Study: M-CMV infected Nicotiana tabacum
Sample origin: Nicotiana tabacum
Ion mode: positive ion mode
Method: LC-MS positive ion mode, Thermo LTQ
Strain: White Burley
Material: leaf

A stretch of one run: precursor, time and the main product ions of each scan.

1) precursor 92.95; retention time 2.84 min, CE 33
56.06 = 1; 60.93 = 3; 73.90 = 1; 74.85 = 2; 90.98 = 1; 92.83 = 100

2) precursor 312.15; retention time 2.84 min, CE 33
163.11 = 6; 203.50 = 2; 280.08 = 2; 293.31 = 3; 294.80 = 100

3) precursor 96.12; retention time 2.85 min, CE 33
94.89 = 83; 95.85 = 100

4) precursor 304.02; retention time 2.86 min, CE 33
111.08 = 3; 199.09 = 26; 271.13 = 2; 285.66 = 9; 286.36 = 24; 287.02 = 100

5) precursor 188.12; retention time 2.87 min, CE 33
171.02 = 100

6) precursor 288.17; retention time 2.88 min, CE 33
149.02 = 4; 160.89 = 8; 171.00 = 2; 180.09 = 7; 217.05 = 9; 235.03 = 15; 252.30 = 20; 253.00 = 69; 269.57 = 4; 270.85 = 100

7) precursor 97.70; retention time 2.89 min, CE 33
54.94 = 2; 68.89 = 4; 97.91 = 100

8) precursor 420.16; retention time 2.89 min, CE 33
126.78 = 4; 132.86 = 7; 145.08 = 2; 150.09 = 4; 175.08 = 3; 205.20 = 5; 217.13 = 4; 223.03 = 56; 235.04 = 4; 240.86 = 22; 253.00 = 10; 258.14 = 11; 259.06 = 49; 270.82 = 26; 277.02 = 6; 288.23 = 7; 294.97 = 100; 401.94 = 3; 402.75 = 14

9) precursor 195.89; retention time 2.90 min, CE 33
163.00 = 11; 163.91 = 100; 177.10 = 5; 178.11 = 4; 179.06 = 3; 181.68 = 5

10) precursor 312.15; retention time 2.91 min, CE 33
162.98 = 9; 294.93 = 100

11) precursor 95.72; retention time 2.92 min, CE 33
62.93 = 1; 95.75 = 100

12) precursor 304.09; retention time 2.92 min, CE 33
199.19 = 20; 285.14 = 3; 286.82 = 100
